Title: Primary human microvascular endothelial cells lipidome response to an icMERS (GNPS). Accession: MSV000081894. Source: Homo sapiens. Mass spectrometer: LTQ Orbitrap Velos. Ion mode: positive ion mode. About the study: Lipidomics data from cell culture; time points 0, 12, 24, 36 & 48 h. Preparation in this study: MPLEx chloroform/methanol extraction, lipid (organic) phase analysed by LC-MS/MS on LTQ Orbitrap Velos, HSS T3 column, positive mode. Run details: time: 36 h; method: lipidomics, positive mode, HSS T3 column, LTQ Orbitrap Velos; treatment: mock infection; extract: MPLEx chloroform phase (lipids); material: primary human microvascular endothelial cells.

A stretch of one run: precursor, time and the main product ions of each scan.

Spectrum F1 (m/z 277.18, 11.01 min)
m/e        Abund
259.1807   100
221.1099   67
155.0922   31
165.0824   17
149.0639   17
233.1945   15
231.1737   13
219.1433   12
241.1836   9
203.1134   9
193.1269   7
249.1638   7
191.1712   6
151.0697   5
235.2271   5
217.1933   5
207.1194   5
147.0940   4
123.1078   4
163.1837   4
179.0942   4
137.1552   4
135.1797   3

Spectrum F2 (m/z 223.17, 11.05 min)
m/e        Abund
223.1687   100
139.0751   3
153.0907   3
167.1064   2
195.1009   1
137.0587   1

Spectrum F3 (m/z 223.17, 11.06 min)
m/e        Abund
205.1984   100
167.0988   23
139.0700   17
153.0977   15
165.1277   14
149.1583   11
195.1176   11
181.1382   7
187.1091   7
147.0852   7
206.9266   7
109.1500   6
137.1158   6
121.0720   5
163.1337   5
166.1517   5
127.1080   5
135.1721   4

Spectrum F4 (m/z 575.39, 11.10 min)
m/e        Abund
515.3559   100
403.2310   94
133.0855   86
277.2153   64
165.0905   33
177.1115   32
321.2414   22
209.1166   22
233.1893   20
121.0642   13
315.1789   12
221.1376   10
359.2051   7
259.2049   5
303.2317   5
147.0801   5
191.1060   5
131.0697   4
471.3293   4
211.1326   4
167.1057   3
253.1430   3
279.1590   3

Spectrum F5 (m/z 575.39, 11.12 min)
m/e        Abund
558.3574   100
559.4064   46
515.3792   23

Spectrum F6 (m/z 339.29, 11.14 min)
m/e        Abund
321.2736   100
283.1249   22
303.2715   12
217.1613   12
151.1854   8
293.3009   7
269.1627   4
275.1960   4
149.0936   4
285.3309   4
279.2175   3
197.1475   3
322.2190   3

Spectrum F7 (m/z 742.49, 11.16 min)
m/e        Abund
725.4861   100
733.6610   21
227.1820   18

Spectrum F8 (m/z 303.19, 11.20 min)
m/e        Abund
303.1945   100
271.1686   26
285.1840   11
233.1504   10
247.0725   5
149.0595   3
257.1892   3
243.1739   2
229.1580   2
261.1847   1
228.1502   1
201.1269   1
245.1523   1
286.1917   1
163.1113   1
285.2207   1
135.0802   1
275.1981   1
247.1316   1
109.1008   1
276.1780   1
181.1215   1
267.1730   1
221.1496   1
215.0473   1

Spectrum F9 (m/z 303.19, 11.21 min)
m/e        Abund
285.1831   100
271.1772   39
247.0331   31
257.1985   17
233.1255   17
243.2631   10
275.1883   10
229.1872   9
286.1862   8
181.1594   7
261.2850   6
149.0872   6
245.1310   5
267.1500   5
269.2551   4
259.2924   3

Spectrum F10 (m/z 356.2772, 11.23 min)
m/e        Abund
227.1456   100
339.2603   76
338.3493   23
234.1827   7
320.3490   6
233.2515   6
300.2896   6
311.2593   5
310.3568   5
337.7463   3

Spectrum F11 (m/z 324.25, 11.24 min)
m/e        Abund
307.2517   100
279.1321   83
289.2167   80
306.2596   50
271.3084   15
288.2855   11
266.2907   7
203.1098   5
123.0950   4
292.2888   4
264.2401   4
296.3648   4
290.1908   4
135.1669   4
265.2060   3
109.0901   3
268.2366   3
149.1320   3

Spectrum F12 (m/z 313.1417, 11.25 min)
m/e        Abund
191.1332   100
257.1099   65
205.0733   58
295.1804   47
135.1032   45
149.0334   22
277.2529   15
213.1981   13
91.0647    12
239.0724   11
183.2263   9
267.2283   8
285.2227   7
215.2043   7
225.1674   6
184.1220   6
253.2680   6
296.1054   5
284.3127   4
155.1774   4
271.2229   4
281.2749   3
127.0781   3
255.2183   3
113.1039   3

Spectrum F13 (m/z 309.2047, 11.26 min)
m/e        Abund
221.1167   100
253.1429   80
115.0386   39
309.2051   27
193.1218   11
165.0542   7
175.1113   6
277.1792   6
203.1061   6
197.0803   4
179.1061   3

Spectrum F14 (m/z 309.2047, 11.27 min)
m/e        Abund
253.1361   100
221.1159   73
277.1695   50
291.1662   11
263.2820   9
115.0558   8
161.0954   4
193.0923   4
231.1614   3

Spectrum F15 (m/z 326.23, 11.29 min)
m/e        Abund
308.2615   100
150.0629   40
149.0586   30
140.1071   29
204.1086   26
135.0791   25
298.2717   22
158.8012   18
281.2408   17
196.1452   16
140.8886   16
222.9505   15
182.0971   15

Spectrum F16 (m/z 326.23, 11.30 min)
m/e        Abund
308.2788   100
309.3348   37
281.2146   13
270.2075   11
291.3074   8
268.2164   7
204.1221   7
294.2354   7
251.1403   7
280.3020   6
205.2595   5
311.3458   5
256.1693   4
269.2778   4
183.1678   3
203.1902   3
266.2056   3

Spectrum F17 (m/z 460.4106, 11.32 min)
m/e        Abund
348.2964   100
321.2766   29
443.3048   7
442.2892   6
347.3492   6
349.2490   5

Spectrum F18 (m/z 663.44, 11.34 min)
m/e        Abund
646.4286   100
603.4819   55
607.4406   33
551.3976   5
655.0716   4
602.8489   4

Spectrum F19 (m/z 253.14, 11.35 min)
m/e        Abund
221.0851   100
235.1583   52
197.1255   25
211.1620   25
217.2638   12
169.0599   10
193.1236   8
207.1925   8
183.1169   7
225.1544   7
137.1149   6
179.1549   5
109.1299   5
123.1622   4
236.2138   4
195.0777   4
165.1252   4

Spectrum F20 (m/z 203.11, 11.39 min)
m/e        Abund
203.1062   100
161.0958   20
175.1113   8
135.0801   2
175.0751   2
147.0801   1
147.1166   1
133.0645   1
133.1007   1
119.0853   1
157.1005   1
161.1318   1

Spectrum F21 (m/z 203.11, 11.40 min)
m/e        Abund
161.1001   100
175.1282   59
147.1689   15
133.1535   8
162.1495   5
159.1100   5
142.9966   4
145.1862   3

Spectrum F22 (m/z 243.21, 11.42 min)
m/e        Abund
187.1300   100
225.1501   96
201.2402   54
173.1131   51
159.1291   43
215.2580   37
161.0951   18
133.1216   17
145.1515   15
135.1775   14
121.1550   12
149.1693   11
169.1529   10
130.1361   9
197.1746   9
137.1756   7
165.2097   5
183.1314   5
163.1825   5
185.1731   5
170.2120   4
109.1259   4
107.1134   4
83.1031    4
226.0336   4
155.1816   3
171.1581   3

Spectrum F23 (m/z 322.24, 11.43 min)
m/e        Abund
304.2632   100
305.1698   58
287.1657   29
277.2799   11
288.2716   11
286.2747   9
266.2347   9
264.2361   9
234.1917   8
220.2176   8
262.2854   8
276.2500   6
280.2774   6
290.2216   6
236.2675   5
263.2230   5
267.2023   5
259.1523   5
294.3559   5
210.2124   5
125.1028   4
123.1055   4
222.1731   4
191.1752   4
139.1851   4
209.2161   4
152.1772   4
231.1378   4

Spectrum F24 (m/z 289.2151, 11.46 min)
m/e        Abund
289.2152   100
271.2050   27
167.1426   12
243.2100   8
253.1944   6
229.1944   5
215.1424   3
135.0802   3
109.1008   3
145.1007   3
149.0957   3
163.1114   3
151.0750   2
233.1528   2
135.1163   2
149.0594   2
121.1006   2
187.1476   2
137.0957   2
187.1110   2
159.1164   2
217.1581   2
95.0848    2
123.1166   2
161.0956   2
215.1795   1
231.1734   1
229.1584   1

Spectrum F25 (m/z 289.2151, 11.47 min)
m/e        Abund
271.1701   100
243.2037   15
167.0960   14
253.1953   12
229.1665   11
85.0868    5
261.1906   5
215.1324   4
271.8062   4
233.2036   4
149.1415   3

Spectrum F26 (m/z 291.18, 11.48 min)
m/e        Abund
273.1856   100
235.0619   87
255.2916   23
179.0150   22
151.0989   17
245.2391   11
169.1188   10
165.0977   7
231.2582   6
217.2043   5
109.1128   4
229.2874   4
249.1813   4
149.1495   3
133.0578   3
207.1417   3

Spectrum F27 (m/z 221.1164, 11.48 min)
m/e        Abund
221.1169   100
165.0542   41
179.1063   27
151.0750   8
147.0800   6
203.1425   6
165.0909   6
193.1219   5
175.1113   5
137.0594   3
203.1061   3
161.0957   3
135.0803   2
133.0645   2
149.0958   2

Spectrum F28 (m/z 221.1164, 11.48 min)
m/e        Abund
165.0544   100
203.1571   39
179.1921   7
151.1356   5
163.1580   4

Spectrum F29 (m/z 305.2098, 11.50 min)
m/e        Abund
305.2104   100
123.1166   51
287.2004   44
149.0595   26
249.0695   22
259.2052   18
245.1895   17
109.1009   17
121.1009   14
165.1271   12
269.1896   12
137.1324   12
95.0851    9
177.0904   9
203.1792   9
123.0802   9
107.0852   8
203.1426   8
183.1377   8
99.0437    8
217.0436   8
155.1428   8
241.1943   8
149.0958   7
135.0803   7
147.1163   7
119.0851   7
127.0751   7

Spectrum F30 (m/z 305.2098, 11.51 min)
m/e        Abund
287.2302   100
183.1809   31
249.1136   18
259.2462   16
123.1285   15
269.2107   11
165.1369   11
245.2049   9
271.2629   8
288.3297   8
149.1672   4
241.2310   4
277.3010   4
137.1223   4
243.2758   3
221.2356   3
207.1698   3
231.1510   3
227.1958   3
272.9987   3
229.2595   3

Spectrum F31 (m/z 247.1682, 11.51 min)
m/e        Abund
247.1685   100
177.0905   32
191.1062   19
229.1580   14
149.0593   8
201.1268   6
163.1114   6
203.1425   4
149.0957   4
135.0802   4
173.0955   4
125.0957   3
163.0748   3
175.1113   3
187.1115   2
159.0800   2
219.1371   2
200.1191   1
189.1271   1
205.1222   1
151.0751   1
177.1255   1
229.1946   1
107.0853   1

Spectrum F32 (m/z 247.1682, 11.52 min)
m/e        Abund
229.1739   100
191.1391   80
177.1186   70
107.1372   20
149.1405   13
163.1431   12
203.1275   10
175.0804   7
135.1525   6
219.1896   6
89.1232    5
205.2566   5
201.1586   4
187.1499   4
215.1174   3
151.0638   3

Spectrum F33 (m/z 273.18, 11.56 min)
m/e        Abund
217.1764   100
255.2307   93
245.1995   10
163.1345   8
149.1041   8
199.1884   7
189.1163   7
213.2087   6
123.1155   6
203.2421   5
215.1983   5
175.1777   4
229.2583   4
256.1666   3
227.2838   3
147.1631   3
135.0898   3

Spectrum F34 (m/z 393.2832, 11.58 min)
m/e        Abund
376.2613   100
375.2743   77
309.2321   10
393.2776   8
308.2325   4
337.0906   3

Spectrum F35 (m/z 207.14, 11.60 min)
m/e        Abund
189.1901   100
151.1898   68
137.1216   66
123.0911   62
109.0900   43
165.2065   24
179.1818   19
135.1390   17
57.0609    12
119.1042   11
147.0967   11
107.1325   4

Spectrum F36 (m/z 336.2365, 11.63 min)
m/e        Abund
291.1653   100
318.2335   64
319.2340   27
195.1824   18
196.2339   13
301.2766   11
290.2536   9
280.2041   9
300.3129   9
235.1483   7
230.2125   6
292.1942   6
266.3313   6
304.3110   5
123.1124   5
238.1820   5
308.3854   4
179.1464   4
264.2599   4
185.2195   4
204.1744   3
252.0910   3
321.3180   3
177.1449   3
273.1093   3
236.2278   3
262.2381   3
90.1242    3

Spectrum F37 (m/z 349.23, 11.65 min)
m/e        Abund
331.2222   100
195.1367   12
332.0863   11
291.1843   11
249.1527   9
279.0868   9
313.3037   8
293.1447   8
289.1973   7
321.2435   7
149.1375   7
209.1862   5
123.1229   5
167.1984   5
307.3682   5
133.1421   5
136.0790   5
203.1825   5
233.1800   4
151.1997   4
189.2409   4
275.2171   4
109.0890   4
179.1815   4
217.1567   4
317.2333   4
221.0526   4
193.2397   4

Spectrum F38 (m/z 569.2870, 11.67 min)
m/e        Abund
560.2338   100
325.1996   55
285.1392   54
135.0715   30
560.9835   30
327.2303   27
265.1737   20
497.0894   12
486.3647   9
551.4328   8
283.0975   7
457.2661   6
173.0761   5
552.4678   5
439.3298   4
497.8691   4
467.3157   3

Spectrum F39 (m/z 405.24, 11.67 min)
m/e        Abund
303.1807   100
375.2506   58
170.1411   30
291.1936   13
321.1913   8
169.1332   7

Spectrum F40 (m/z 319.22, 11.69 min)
m/e        Abund
221.1507   100
249.1454   27
319.2237   20
179.0674   8
149.0595   5
291.2288   4
167.0674   4
165.0909   3
151.0724   3

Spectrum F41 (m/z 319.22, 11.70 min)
m/e        Abund
249.1483   100
301.2266   46
221.1880   31
263.1572   29
197.1685   22
291.2417   7
273.2461   7
137.1683   6
207.1555   6
179.1864   5
149.1196   5
261.2736   5
283.2457   4
151.1487   4
259.1980   4
217.1568   4
191.1781   3
165.2055   3
277.3074   3

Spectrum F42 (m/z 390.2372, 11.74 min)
m/e        Abund
306.2488   100
307.1750   17
362.2345   6
223.1525   4

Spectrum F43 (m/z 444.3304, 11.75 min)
m/e        Abund
315.1793   100
133.0856   56
165.0906   48
121.0644   35
277.2155   31
209.1167   23
233.1894   18
427.3041   11
177.1116   11
227.1271   8
271.1530   7
147.0801   7

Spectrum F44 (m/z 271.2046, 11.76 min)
m/e        Abund
253.1968   100
215.1870   62
243.1777   47
165.1938   26
187.1223   16
147.1050   15
163.1680   11
161.0927   11
229.2573   11
209.0877   11
211.2349   10
227.1840   10
133.0854   10
213.2297   8
197.1470   8
89.0689    7
145.1536   6
173.1004   6
119.1520   6
201.1325   6
191.2450   5
183.1750   5
225.2747   4
121.1007   4
189.1770   4
109.1262   4
149.1773   4
199.1736   3

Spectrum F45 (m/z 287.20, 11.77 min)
m/e        Abund
269.1908   100
241.2156   24
229.1830   23
259.2457   20
243.2235   14
231.1805   13
227.1603   12
245.1741   9
251.2478   6
217.2398   6
213.1364   5
203.1936   5
165.1118   4
149.1931   4
199.1507   4
215.2653   4
211.1985   3
181.2214   3
187.1977   3

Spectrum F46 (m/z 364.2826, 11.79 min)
m/e        Abund
346.3087   100
347.2609   63
319.2568   47
304.2092   21
291.3045   21
149.1209   9
332.2664   9
290.2380   8
305.2364   8
306.3097   8
318.3488   8
262.1438   6
309.3000   6
268.2493   6
334.3747   6
322.2000   6
329.2771   6
308.3490   6
301.1128   6
222.1429   6
236.2361   6
294.2176   5
349.3694   5
123.1630   5
124.0336   5
336.3810   5
278.1497   4
252.1754   4

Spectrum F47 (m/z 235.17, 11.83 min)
m/e        Abund
217.1364   100
165.0940   91
151.0828   53
179.1210   52
193.1160   25
207.1913   21
83.0699    19
161.0798   16
137.0718   14
189.1531   14
175.1137   14
69.0556    11
149.0684   10
113.1108   10
123.1423   9
135.1376   8
191.1414   6
167.0738   5
147.0281   5
139.1534   5
163.2018   4
95.1195    3
133.1312   3
125.0875   3

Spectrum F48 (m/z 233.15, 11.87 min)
m/e        Abund
163.1367   100
177.1763   79
215.1543   79
135.0813   75
149.1099   58
205.1658   37
191.1519   27
187.1176   17
107.0795   13
173.1697   10
121.1179   9
111.1250   7
159.2004   4

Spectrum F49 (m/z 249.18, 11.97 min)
m/e        Abund
231.1557   100
176.1494   31
193.1430   30
161.1002   26
179.1292   25
165.1254   17
175.1562   17
149.1101   14
151.1109   12
135.0723   12
221.2497   12
191.1889   12
123.0862   12
163.1279   11
203.1793   11
189.2246   9
207.1856   8
127.1582   4
205.2456   4
167.1072   3

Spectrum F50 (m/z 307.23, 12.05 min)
m/e        Abund
289.1775   100
271.2002   17
247.2851   13
290.2005   11
261.1909   6
193.1338   5
109.0843   4
275.1243   4
243.2034   4
231.2309   4
123.0967   4
273.1838   3
149.1663   3

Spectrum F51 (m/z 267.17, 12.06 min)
m/e        Abund
211.1126   100
155.0507   20
249.2612   13
99.0247    9
231.2228   6
209.2363   5
